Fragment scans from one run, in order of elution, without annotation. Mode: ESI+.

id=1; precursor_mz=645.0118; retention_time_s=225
(129.106 59), (199.183 63), (215.105 57), (228.097 61), (231.046 59),
(256.133 70), (270.967 55), (277.133 67), (299.174 57), (366.220 56),
(397.214 72), (425.073 63), (439.993 73), (443.264 60), (446.219 70),
(475.364 58), (518.922 55), (570.332 55), (572.028 64), (611.313 57),
(645.003 100), (645.017 83)
//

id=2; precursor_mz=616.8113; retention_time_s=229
(101.107 78), (115.036 65), (136.077 100), (169.027 62), (200.141 62),
(202.183 72), (213.075 56), (230.110 73), (242.148 72), (245.126 69),
(265.112 56), (341.218 89), (363.975 61), (430.204 66), (483.923 63),
(510.220 58), (521.253 65), (526.996 54), (540.021 55), (545.212 58),
(589.286 55), (615.094 62)
//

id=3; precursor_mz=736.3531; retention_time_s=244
(131.003 11), (136.077 30), (181.023 10), (213.117 10), (228.139 12),
(242.154 10), (253.118 10), (319.129 9), (386.003 10), (435.726 11),
(520.908 10), (526.298 9), (526.709 9), (554.250 11), (567.071 10),
(571.791 10), (582.262 11), (600.265 10), (643.951 9), (644.011 100),
(653.794 9), (715.970 9)
//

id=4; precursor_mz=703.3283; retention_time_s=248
(48.008 15), (136.076 13), (171.111 12), (182.084 23), (183.085 15),
(242.156 22), (256.127 12), (300.110 13), (309.795 19), (345.148 13),
(408.135 14), (514.120 18), (524.243 14), (531.771 12), (533.206 12),
(542.248 12), (560.260 15), (561.272 14), (635.343 15), (644.010 100),
(646.008 12), (700.377 13)
//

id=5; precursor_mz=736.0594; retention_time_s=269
(115.037 23), (131.002 12), (151.005 13), (159.091 17), (181.020 13),
(203.054 14), (219.018 12), (223.096 11), (237.033 12), (283.008 12),
(295.175 12), (325.137 11), (335.079 10), (345.216 10), (380.024 10),
(397.028 11), (410.818 14), (430.975 11), (467.299 10), (549.701 11),
(622.025 10), (644.009 100)
//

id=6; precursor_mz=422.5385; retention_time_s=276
(98.977 22), (112.991 18), (113.074 26), (121.065 19), (131.001 19),
(139.109 20), (149.010 100), (150.017 20), (159.073 22), (163.072 18),
(167.020 31), (171.143 18), (191.024 19), (202.118 18), (221.076 18),
(245.073 24), (257.006 18), (277.117 20), (296.793 18), (334.901 18),
(338.878 18), (384.165 18)
//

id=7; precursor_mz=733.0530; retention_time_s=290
(115.037 16), (120.079 10), (172.028 9), (302.087 9), (324.886 10),
(356.280 8), (377.015 9), (377.192 14), (386.011 11), (397.028 15),
(424.943 9), (442.946 10), (505.016 11), (508.063 8), (546.973 8),
(549.976 9), (618.738 9), (622.036 9), (644.012 100), (645.015 13),
(658.846 10), (707.009 13)
//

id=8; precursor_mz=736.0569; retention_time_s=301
(112.990 14), (115.038 12), (129.079 15), (149.009 12), (283.035 12),
(298.099 11), (307.099 12), (322.129 12), (364.939 20), (366.890 17),
(368.842 11), (418.778 15), (422.142 13), (452.934 12), (474.970 14),
(502.941 11), (597.984 11), (622.023 19), (644.009 100), (644.112 12),
(645.007 16), (688.985 11)
//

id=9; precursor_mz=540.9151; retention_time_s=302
(153.000 32), (200.955 27), (210.067 49), (223.049 14), (226.066 12),
(232.950 10), (274.034 15), (299.108 10), (352.949 56), (353.957 9),
(354.946 80), (355.951 14), (379.033 67), (379.086 11), (380.035 25),
(381.030 100), (382.035 18), (382.086 10), (444.923 28), (537.115 10),
(538.918 13), (540.912 37)
//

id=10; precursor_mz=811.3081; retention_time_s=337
(63.991 4), (296.170 4), (340.087 5), (409.165 11), (424.058 4),
(425.137 100), (425.212 5), (426.143 23), (427.138 14), (428.132 5),
(446.262 5), (466.792 4), (488.719 6), (497.171 4), (538.817 4),
(626.013 5), (667.399 5), (711.345 5), (717.034 6), (738.036 4),
(766.439 4), (803.016 5)
//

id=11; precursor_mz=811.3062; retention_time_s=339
(212.006 15), (222.055 10), (228.978 11), (282.938 15), (311.221 11),
(318.962 11), (409.152 17), (410.171 12), (425.139 100), (425.361 15),
(426.142 30), (427.144 16), (461.145 12), (500.959 11), (581.821 13),
(598.836 14), (606.982 11), (663.052 12), (671.092 14), (697.024 12),
(708.982 10), (808.495 14)
//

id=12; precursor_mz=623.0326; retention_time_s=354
(125.989 12), (204.973 10), (289.937 8), (290.929 9), (291.941 8),
(331.954 16), (351.959 11), (352.941 8), (354.941 9), (393.970 26),
(395.967 10), (413.984 16), (415.974 27), (433.975 9), (455.989 16),
(475.994 27), (477.989 35), (478.994 9), (540.008 91), (541.005 12),
(558.015 36), (623.031 100)
//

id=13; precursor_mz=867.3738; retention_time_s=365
(108.996 3), (164.935 3), (249.135 3), (387.047 4), (396.853 3),
(398.772 3), (409.801 3), (431.334 4), (437.190 10), (438.196 9),
(442.758 3), (452.858 3), (453.168 100), (454.171 41), (455.165 13),
(456.166 7), (570.104 3), (573.908 3), (671.055 4), (673.003 3),
(677.145 3), (682.619 3)
//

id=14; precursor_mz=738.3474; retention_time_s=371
(115.036 11), (115.959 9), (131.003 11), (140.069 9), (170.021 10),
(253.107 12), (317.784 9), (321.206 10), (324.141 17), (326.213 9),
(424.127 13), (437.192 100), (438.194 46), (464.810 11), (471.873 9),
(484.304 9), (484.343 11), (527.114 10), (553.749 10), (602.587 9),
(631.356 9), (644.015 21)
//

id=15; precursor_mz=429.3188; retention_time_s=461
(90.974 13), (124.935 16), (135.117 13), (140.986 12), (144.079 17),
(147.856 16), (183.120 14), (186.140 13), (200.066 11), (207.071 15),
(214.013 11), (215.085 14), (218.868 12), (229.197 12), (276.727 12),
(311.305 14), (324.356 11), (343.225 19), (373.234 11), (399.670 13),
(411.318 16), (429.319 100)
//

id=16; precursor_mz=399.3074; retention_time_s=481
(86.095 9), (111.065 10), (147.045 11), (184.070 13), (187.004 14),
(198.867 15), (207.054 15), (260.212 10), (264.271 23), (264.970 13),
(266.928 13), (278.290 12), (285.096 12), (313.941 14), (323.137 13),
(336.289 10), (343.225 11), (353.091 10), (370.298 11), (384.392 14),
(397.178 15), (399.306 100)
//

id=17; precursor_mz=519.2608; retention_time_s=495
(48.000 9), (107.052 8), (118.979 17), (120.989 12), (144.050 9),
(167.087 8), (184.071 11), (207.005 6), (240.076 10), (251.053 18),
(265.109 10), (290.932 8), (296.208 8), (360.344 10), (363.177 9),
(399.352 7), (447.376 8), (461.264 11), (473.979 9), (491.285 12),
(517.240 7), (519.261 100)
//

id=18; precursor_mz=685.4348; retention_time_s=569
(117.098 7), (118.919 9), (153.130 9), (167.105 12), (175.132 7),
(184.074 6), (188.106 12), (193.120 7), (210.117 6), (221.150 9),
(236.067 8), (313.184 7), (345.212 6), (365.133 7), (371.857 8),
(380.260 8), (413.268 7), (496.263 7), (539.260 8), (553.322 6),
(608.391 6), (685.437 100)
//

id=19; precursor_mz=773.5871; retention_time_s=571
(105.068 11), (164.010 12), (184.074 100), (186.076 12), (194.998 16),
(209.909 13), (257.111 11), (264.304 15), (288.246 12), (310.313 12),
(435.336 12), (450.387 11), (450.416 15), (624.030 11), (629.536 11),
(630.612 11), (632.970 12), (633.587 23), (640.595 12), (661.522 14),
(677.554 13), (773.584 40)
//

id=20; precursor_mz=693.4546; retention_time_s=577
(97.100 3), (125.096 5), (159.116 3), (159.144 3), (202.090 3),
(211.098 6), (212.092 4), (227.130 5), (272.189 3), (282.310 3),
(310.201 3), (395.161 4), (437.212 10), (483.369 4), (483.399 5),
(505.346 14), (506.351 7), (603.461 3), (679.641 3), (691.516 9),
(691.578 3), (693.453 100)
//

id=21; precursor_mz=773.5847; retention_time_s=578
(139.034 10), (146.116 14), (146.985 13), (184.072 46), (184.103 12),
(219.175 26), (234.178 10), (291.196 11), (295.240 11), (322.315 10),
(341.224 10), (385.273 11), (390.229 11), (427.331 12), (587.420 10),
(605.560 13), (631.556 10), (633.583 16), (712.533 11), (770.605 13),
(771.604 11), (773.584 100)
//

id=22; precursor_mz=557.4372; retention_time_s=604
(169.066 10), (178.117 12), (214.031 9), (228.229 13), (229.005 10),
(259.050 9), (265.274 20), (273.052 11), (275.215 10), (311.303 9),
(347.781 9), (353.248 10), (363.169 10), (363.301 11), (373.208 10),
(419.230 9), (444.245 9), (471.326 11), (518.176 9), (555.391 12),
(555.467 14), (557.438 100)
//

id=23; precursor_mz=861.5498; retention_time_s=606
(165.094 11), (227.236 10), (415.176 72), (416.177 50), (471.239 56),
(472.241 22), (473.240 18), (527.301 100), (528.303 48), (563.228 21),
(564.235 17), (581.238 47), (582.237 16), (583.376 17), (619.292 22),
(620.287 18), (637.301 26), (638.305 14), (675.349 34), (676.361 17),
(693.363 19), (731.418 20)
//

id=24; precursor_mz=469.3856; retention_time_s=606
(102.090 6), (109.104 4), (129.832 4), (163.120 3), (172.073 6),
(197.007 3), (203.051 3), (237.058 4), (239.147 4), (265.229 4),
(285.818 4), (311.087 3), (318.792 4), (352.191 4), (389.169 4),
(395.236 4), (416.276 5), (429.293 3), (451.218 4), (467.273 4),
(467.437 5), (469.385 100)
//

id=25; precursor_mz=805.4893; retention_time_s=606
(99.084 6), (131.034 9), (159.073 6), (184.073 100), (186.078 6),
(188.821 6), (265.990 6), (294.179 6), (415.175 40), (416.171 6),
(417.178 7), (461.226 6), (471.235 29), (472.242 7), (527.299 18),
(528.309 9), (563.221 12), (581.238 8), (582.236 8), (620.287 6),
(661.618 8), (732.422 12)
//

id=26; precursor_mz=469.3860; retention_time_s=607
(87.040 3), (88.037 5), (98.097 5), (109.100 4), (139.156 4),
(144.100 5), (227.141 3), (258.308 4), (266.289 5), (284.080 5),
(290.752 3), (336.067 4), (349.938 4), (362.385 3), (368.362 3),
(385.254 4), (399.229 4), (421.292 5), (427.284 4), (432.322 4),
(467.075 5), (469.384 100)
//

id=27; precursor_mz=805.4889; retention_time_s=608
(117.091 6), (124.999 5), (131.088 6), (146.982 6), (147.984 6),
(157.124 6), (184.073 100), (184.109 6), (184.131 5), (185.074 14),
(189.075 5), (195.181 5), (283.998 8), (308.292 6), (327.338 6),
(415.173 15), (471.238 7), (527.299 9), (661.607 7), (662.614 8),
(749.488 6), (801.519 5)
//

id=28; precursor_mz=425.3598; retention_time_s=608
(107.087 10), (115.038 11), (121.098 10), (137.128 9), (222.144 10),
(226.769 8), (287.234 10), (305.121 10), (311.319 9), (329.146 7),
(332.146 9), (338.136 11), (343.177 8), (371.179 12), (385.242 12),
(386.976 8), (391.313 7), (395.145 8), (404.149 8), (422.369 10),
(423.285 7), (425.358 100)
//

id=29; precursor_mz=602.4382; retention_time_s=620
(117.092 13), (123.119 14), (125.101 12), (153.130 12), (179.065 18),
(195.103 12), (197.091 14), (207.068 17), (240.058 15), (266.120 13),
(363.166 17), (376.163 13), (378.187 15), (395.311 13), (432.231 12),
(434.246 18), (488.295 16), (489.307 13), (490.311 45), (541.409 12),
(600.417 26), (602.435 100)
//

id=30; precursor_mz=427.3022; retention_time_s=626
(96.080 11), (107.965 17), (111.046 25), (123.113 13), (125.092 13),
(128.105 11), (140.104 13), (147.045 11), (153.076 14), (158.118 21),
(162.048 11), (164.033 17), (165.089 14), (197.133 12), (199.144 12),
(201.121 12), (210.997 11), (253.133 12), (297.125 11), (425.293 21),
(425.324 14), (427.306 100)
//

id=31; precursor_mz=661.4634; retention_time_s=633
(109.102 9), (135.117 9), (195.097 15), (210.887 9), (233.181 11),
(264.266 8), (277.005 10), (283.173 8), (405.223 12), (406.259 11),
(435.307 8), (462.495 11), (489.355 21), (490.355 9), (495.256 13),
(523.475 13), (551.329 24), (591.500 22), (607.396 9), (639.625 9),
(659.354 10), (661.462 100)
//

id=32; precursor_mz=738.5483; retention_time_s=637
(95.085 5), (98.032 4), (108.052 5), (164.012 5), (184.073 37),
(185.078 4), (192.006 4), (203.123 7), (210.154 6), (260.158 4),
(272.947 4), (283.153 5), (493.513 5), (501.445 4), (549.072 4),
(581.265 4), (617.558 4), (699.465 4), (735.447 4), (735.557 6),
(736.626 4), (738.551 100)
//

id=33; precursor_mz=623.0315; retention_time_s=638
(170.969 13), (202.138 14), (290.929 13), (326.709 12), (332.030 12),
(373.970 14), (393.967 29), (394.039 13), (413.983 21), (415.974 35),
(455.991 40), (457.985 25), (475.992 24), (477.987 43), (540.007 100),
(541.009 23), (558.016 35), (620.365 37), (620.916 12), (621.412 14),
(621.481 15), (623.034 100)
//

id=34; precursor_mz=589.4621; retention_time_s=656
(93.068 11), (117.053 13), (123.042 16), (123.119 10), (207.208 10),
(217.198 14), (242.847 10), (247.109 10), (287.039 14), (295.151 10),
(309.333 11), (310.310 11), (313.036 11), (313.293 11), (350.901 13),
(405.285 14), (430.254 11), (573.451 12), (573.484 13), (587.382 10),
(587.544 100), (587.714 14)
//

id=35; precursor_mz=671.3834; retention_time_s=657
(79.057 17), (139.071 15), (162.910 12), (269.131 10), (277.111 15),
(283.276 12), (326.986 11), (337.206 14), (341.294 14), (342.187 10),
(365.172 15), (368.785 12), (383.286 11), (446.989 12), (451.269 12),
(502.264 13), (539.630 12), (601.690 15), (653.632 14), (668.617 11),
(669.481 18), (671.380 100)
//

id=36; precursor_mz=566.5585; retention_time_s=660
(88.052 10), (102.984 11), (205.176 10), (233.108 11), (245.248 11),
(252.268 31), (256.155 9), (264.269 80), (265.272 38), (281.296 21),
(282.279 100), (283.267 27), (284.309 9), (288.183 17), (299.303 12),
(300.304 13), (302.301 9), (309.325 18), (310.312 43), (311.307 14),
(312.327 17), (356.309 12)
//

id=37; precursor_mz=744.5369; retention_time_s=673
(87.046 11), (157.122 11), (195.001 12), (200.122 15), (203.131 11),
(233.090 11), (308.157 10), (422.227 11), (572.381 11), (602.305 13),
(603.536 15), (605.553 21), (615.491 12), (617.578 13), (634.398 12),
(635.379 11), (649.487 12), (682.500 12), (705.446 11), (740.658 12),
(742.503 20), (744.545 100)
//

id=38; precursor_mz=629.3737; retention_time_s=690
(80.034 13), (90.978 17), (177.097 9), (200.122 10), (208.889 10),
(264.275 9), (272.048 9), (287.046 11), (329.262 9), (355.089 11),
(398.272 11), (458.336 9), (497.275 9), (505.306 9), (546.486 9),
(553.338 9), (559.382 10), (575.500 9), (585.414 9), (627.159 10),
(627.383 14), (629.370 100)
//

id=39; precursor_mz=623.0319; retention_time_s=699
(103.002 14), (129.102 14), (146.095 16), (290.930 16), (311.305 15),
(349.961 13), (352.942 18), (353.977 14), (393.969 20), (413.976 38),
(414.457 16), (455.999 18), (475.991 13), (477.995 36), (540.006 100),
(540.891 14), (540.999 23), (558.014 17), (619.357 17), (619.365 17),
(620.371 33), (623.034 73)
//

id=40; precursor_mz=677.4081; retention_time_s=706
(99.076 14), (154.988 15), (163.110 14), (213.089 12), (217.083 12),
(270.977 12), (282.069 12), (311.136 12), (316.294 15), (336.963 14),
(369.312 13), (375.049 12), (383.340 12), (439.143 12), (464.300 13),
(551.318 23), (587.446 14), (609.408 13), (621.371 11), (636.621 14),
(675.490 11), (677.410 100)
//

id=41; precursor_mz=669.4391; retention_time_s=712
(87.049 9), (170.200 13), (175.132 10), (177.116 13), (203.129 15),
(206.137 11), (257.137 9), (270.967 10), (302.896 10), (320.256 12),
(369.186 11), (469.007 9), (533.331 9), (546.490 9), (586.438 11),
(612.967 9), (623.028 10), (630.034 12), (666.378 12), (667.403 15),
(667.584 19), (669.439 100)
//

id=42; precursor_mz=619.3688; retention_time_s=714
(108.097 21), (142.935 18), (158.963 20), (247.935 17), (264.264 27),
(268.294 19), (285.929 19), (290.932 18), (329.958 33), (331.951 20),
(373.991 18), (387.352 20), (413.971 17), (421.255 18), (475.988 30),
(477.986 33), (536.011 19), (540.005 82), (558.018 84), (617.397 22),
(617.598 27), (619.362 100)
//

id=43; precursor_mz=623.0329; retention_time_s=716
(206.128 16), (208.934 18), (216.923 23), (274.934 16), (310.022 16),
(330.763 19), (331.955 18), (350.998 16), (395.963 22), (415.975 28),
(416.994 16), (455.991 38), (465.500 20), (514.964 18), (516.006 18),
(528.270 16), (540.007 100), (558.019 46), (579.986 18), (602.024 16),
(620.371 39), (623.032 52)
//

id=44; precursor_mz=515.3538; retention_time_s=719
(99.044 11), (147.001 9), (228.133 9), (251.160 11), (256.264 15),
(257.267 10), (274.269 12), (283.256 16), (299.229 10), (303.307 9),
(316.970 10), (319.790 12), (353.124 11), (357.208 9), (394.102 12),
(429.281 12), (429.330 10), (471.334 9), (474.269 9), (512.495 12),
(513.510 11), (515.356 100)
//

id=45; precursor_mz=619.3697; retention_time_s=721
(89.047 20), (125.993 21), (216.964 17), (229.918 16), (260.235 18),
(282.281 24), (331.953 50), (336.716 19), (352.952 16), (353.965 17),
(411.985 19), (413.975 28), (476.002 17), (477.992 27), (506.358 19),
(540.009 63), (557.678 18), (558.018 26), (573.358 18), (578.978 18),
(617.505 23), (619.365 100)
//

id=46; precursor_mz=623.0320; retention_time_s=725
(103.890 20), (125.992 22), (168.073 23), (208.966 19), (227.206 25),
(248.982 20), (264.271 20), (300.193 19), (351.963 24), (393.968 33),
(456.000 21), (475.998 45), (476.419 22), (477.001 24), (477.993 22),
(511.258 22), (540.011 57), (541.009 39), (558.017 28), (619.369 26),
(620.374 26), (623.031 100)
//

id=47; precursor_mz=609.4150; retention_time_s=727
(139.070 11), (221.079 22), (242.290 16), (264.168 9), (265.274 10),
(266.289 11), (282.287 10), (282.334 14), (287.123 12), (324.296 9),
(351.107 11), (369.205 9), (377.108 13), (428.059 9), (457.192 13),
(526.294 11), (588.380 11), (589.349 11), (591.354 10), (606.560 11),
(607.320 10), (609.412 100)
//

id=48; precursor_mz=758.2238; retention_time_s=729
(149.062 17), (150.045 20), (176.038 15), (184.073 100), (184.863 14),
(185.077 16), (186.124 18), (239.095 24), (281.053 18), (295.108 14),
(299.060 46), (344.999 15), (355.071 18), (359.028 33), (415.057 22),
(416.052 15), (430.102 13), (475.262 14), (475.336 14), (619.523 17),
(734.989 16), (756.486 13)
//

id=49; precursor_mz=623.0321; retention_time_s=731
(87.040 24), (121.103 24), (194.957 27), (215.094 29), (269.945 24),
(331.959 30), (336.957 30), (351.961 29), (352.808 26), (380.242 27),
(393.977 27), (455.990 28), (475.994 36), (477.999 36), (497.727 25),
(540.001 85), (558.023 46), (619.601 29), (620.378 33), (620.462 27),
(621.381 52), (623.032 100)
//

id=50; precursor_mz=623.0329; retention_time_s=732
(90.976 20), (245.936 21), (265.278 24), (282.280 20), (289.023 19),
(351.958 24), (371.164 20), (381.029 22), (393.970 29), (394.001 21),
(455.991 29), (475.999 29), (477.980 51), (496.525 20), (539.797 24),
(540.009 69), (542.683 19), (558.015 40), (620.370 55), (621.371 32),
(621.446 29), (623.029 100)
//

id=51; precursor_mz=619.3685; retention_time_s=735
(125.988 16), (158.964 37), (171.143 16), (188.005 21), (215.064 19),
(221.135 17), (232.920 18), (256.914 18), (309.946 18), (393.966 31),
(415.972 39), (455.973 16), (456.334 17), (477.991 23), (503.293 17),
(540.011 68), (540.082 24), (558.014 45), (558.879 17), (560.520 19),
(606.424 17), (619.367 100)
//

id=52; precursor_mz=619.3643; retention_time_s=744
(91.054 17), (157.067 19), (164.107 19), (213.011 21), (226.959 17),
(283.263 19), (291.169 16), (393.970 41), (399.209 16), (416.972 16),
(429.273 17), (456.015 26), (477.990 30), (478.030 17), (540.006 42),
(558.038 17), (574.359 22), (595.314 19), (615.267 19), (616.568 29),
(617.612 18), (619.364 100)
//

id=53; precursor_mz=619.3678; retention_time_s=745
(89.056 20), (90.974 18), (146.985 15), (225.233 14), (234.912 16),
(246.922 16), (368.084 15), (393.973 16), (394.877 15), (413.986 16),
(471.335 15), (477.994 44), (478.983 14), (523.521 15), (540.010 39),
(558.013 15), (559.034 17), (605.823 16), (616.592 18), (616.812 15),
(617.421 14), (619.364 100)
//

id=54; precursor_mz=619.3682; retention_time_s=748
(94.039 24), (100.090 28), (175.962 25), (184.998 23), (216.923 22),
(247.992 23), (249.899 28), (327.350 22), (333.942 23), (335.929 20),
(393.975 31), (415.971 28), (428.072 22), (477.986 24), (495.003 20),
(540.002 95), (540.083 20), (558.023 21), (598.667 21), (617.400 24),
(617.577 28), (619.362 100)
//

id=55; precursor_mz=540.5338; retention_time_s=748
(88.074 13), (111.115 11), (133.089 10), (133.990 10), (135.006 11),
(218.915 12), (239.160 11), (252.265 12), (256.268 45), (264.268 100),
(265.269 14), (266.276 12), (268.158 11), (269.164 11), (282.280 33),
(299.307 14), (310.310 12), (311.307 14), (471.335 10), (537.250 11),
(537.412 11), (540.536 38)
//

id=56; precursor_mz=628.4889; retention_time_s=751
(132.988 14), (158.971 13), (173.835 11), (306.320 13), (330.215 11),
(342.118 11), (355.098 12), (364.944 10), (411.343 14), (494.980 12),
(495.268 10), (543.349 10), (547.137 11), (560.417 12), (560.499 100),
(561.503 51), (562.515 12), (603.901 13), (610.396 11), (621.709 10),
(625.378 11), (625.927 13)
//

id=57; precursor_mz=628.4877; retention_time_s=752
(87.053 9), (177.092 6), (211.092 5), (226.046 6), (280.267 7),
(299.061 9), (300.083 5), (349.128 6), (359.998 7), (418.160 6),
(422.251 6), (558.458 5), (560.444 7), (560.499 100), (561.420 6),
(561.504 80), (561.565 7), (562.503 7), (624.637 6), (625.403 8),
(626.328 5), (626.536 7)
//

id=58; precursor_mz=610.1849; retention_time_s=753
(147.062 11), (149.044 12), (221.084 33), (239.095 40), (240.094 13),
(268.002 11), (281.051 22), (285.009 44), (286.009 17), (299.064 65),
(301.055 13), (344.973 27), (354.939 12), (355.068 100), (356.070 19),
(357.065 22), (358.070 11), (373.076 11), (374.072 10), (400.983 22),
(415.036 24), (418.991 12)
//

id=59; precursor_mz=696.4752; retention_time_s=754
(117.094 8), (131.033 9), (159.970 7), (163.082 10), (178.048 7),
(193.093 9), (221.183 8), (247.216 7), (311.292 7), (334.142 7),
(343.130 7), (371.156 6), (378.256 6), (397.294 8), (481.247 7),
(488.333 7), (560.501 100), (561.507 24), (562.510 17), (611.507 7),
(658.566 8), (694.630 8)
//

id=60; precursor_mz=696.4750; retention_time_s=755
(87.045 8), (107.969 10), (117.088 9), (158.963 7), (200.125 7),
(216.919 8), (228.145 8), (233.120 8), (267.266 8), (527.421 8),
(539.671 9), (553.394 7), (560.502 100), (560.597 10), (561.503 58),
(564.735 7), (580.537 7), (583.362 8), (631.417 8), (693.392 10),
(693.459 7), (694.630 16)
//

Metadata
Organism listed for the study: Homo sapiens
Instrument: maXis
Preparation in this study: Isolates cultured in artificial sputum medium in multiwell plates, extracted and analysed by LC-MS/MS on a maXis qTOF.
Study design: Cystic fibrosis bacterial and fungal isolates were grown in artificial sputum medium in plate format and profiled by LC-MS/MS. The design is a collection of isolates with blanks and mixed-culture controls, not a designed comparison.
This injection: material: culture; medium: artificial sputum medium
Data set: CF Strains ASM Media
